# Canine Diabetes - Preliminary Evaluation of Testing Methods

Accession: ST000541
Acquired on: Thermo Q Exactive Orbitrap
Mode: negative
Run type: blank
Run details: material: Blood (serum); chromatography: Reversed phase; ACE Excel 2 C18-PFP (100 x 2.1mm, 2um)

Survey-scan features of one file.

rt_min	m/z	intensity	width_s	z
1.87	308.0139	4.8e4	4	-
1.87	442.9753	4.2e4	3	-
1.87	195.0339	3.2e4	2	-
1.88	301.0133	1.9e5	4	-
1.88	328.9911	1.5e5	5	-
1.88	115.0221	4.5e4	3	-
1.88	239.0083	4.2e4	4	-
1.88	152.0469	3.5e4	3	-
1.88	324.9819	2.8e5	4	-
1.88	296.9641	9.3e4	4	-
1.88	827.2565	6.7e4	5	-
1.88	355.0227	3.9e4	2	-
1.88	225.0315	2.1e5	4	-
1.88	241.0040	2.0e5	4	-
1.88	433.0337	1.4e5	3	-
1.88	100.9879	1.4e5	3	-
1.88	420.9948	1.3e5	4	-
1.88	286.9343	6.7e4	6	-
1.88	455.0166	5.6e4	3	-
1.88	631.0819	5.0e4	1	-
1.88	416.0655	4.3e4	2	-
1.89	223.0363	2.3e5	4	-
1.89	134.0361	1.7e5	3	-
1.89	330.9994	1.6e5	5	-
1.89	89.0423	1.4e5	3	-
1.89	439.0509	1.1e5	3	-
1.89	337.0114	8.5e4	4	-
1.89	523.0291	8.3e4	3	-
1.89	348.9796	7.7e4	4	-
1.89	256.9958	6.7e4	4	-
1.89	276.9808	6.2e4	5	-
1.89	411.0492	5.2e4	3	-
1.89	258.9678	4.9e4	4	-
1.89	449.0060	4.7e4	2	-
1.89	224.0353	4.6e4	4	-
1.89	653.0627	3.1e4	1	-
1.89	287.0089	1.7e5	4	-
1.89	340.9542	1.5e5	3	-
1.89	316.9870	7.4e4	3	-
1.89	295.0071	7.1e4	4	-
1.89	111.0087	5.8e4	4	-
1.89	222.0394	5.1e4	4	-
1.89	270.9628	4.7e4	4	-
1.89	414.9773	3.0e5	4	1
1.89	89.0238	1.1e5	10	-
1.89	436.9593	9.5e4	5	-
1.89	330.9523	5.4e4	4	-
1.89	300.0169	5.1e4	4	-
1.89	529.0457	4.7e4	3	-
1.89	470.9876	3.2e4	2	-
1.90	254.9987	1.8e5	5	-
1.90	196.7479	6.0e4	1	-
1.90	310.9934	5.4e4	4	-
1.90	392.9696	4.8e4	4	-
1.90	302.9739	3.1e4	2	-
1.90	89.0764	7.2e4	2	-
1.90	197.3301	6.0e4	1	-
1.91	92.0066	1.6e5	100	-
1.92	121.0296	4.2e4	84	-
1.94	89.0238	1.1e5	42	-
1.95	257.8191	6.1e4	34	-
1.95	88.9651	2.1e5	11	-
1.95	199.8050	4.3e4	20	-
1.95	146.0095	3.1e4	6	-
1.96	183.0410	5.9e4	3	-
1.96	88.8994	1.0e5	2	-
1.96	137.0356	9.9e4	3	-
1.96	252.1068	3.2e4	3	-
1.97	139.0513	4.9e4	3	-
1.99	173.0454	1.0e5	4	-
1.99	197.8079	8.4e4	23	-
1.99	195.8110	7.1e4	33	-
2.00	255.8220	6.1e4	35	-
2.02	153.0321	6.5e4	8	-
2.02	256.9006	3.7e4	9	-
2.02	89.0111	1.5e5	2	-
2.03	89.0754	1.6e5	1	-
2.03	88.9011	1.0e5	1	-
2.03	160.9179	5.7e4	232	-
2.03	117.0193	4.5e4	6	-
2.03	180.8811	3.3e4	21	-
2.06	218.9599	5.5e4	2	-
2.06	252.9068	4.0e4	109	-
2.09	89.0752	1.2e5	2	-
2.10	103.0399	1.1e5	3	-
2.13	88.8992	8.3e4	1	-
2.14	88.9012	5.7e4	4	-
2.16	89.0109	1.7e5	8	-
2.16	232.9027	3.0e5	304	-
2.17	102.9487	3.5e4	85	-
2.17	114.9896	3.2e4	3	-
2.17	148.9439	6.9e4	167	-
2.18	440.8851	3.4e4	5	-
2.19	89.0749	1.1e5	3	-
2.19	88.8996	1.2e5	1	-
2.20	89.0768	5.1e4	1	-
2.22	231.8946	3.8e4	62	-
2.22	147.0299	1.5e5	4	-
2.23	152.0466	2.8e5	3	-
2.24	103.0400	8.0e4	7	-
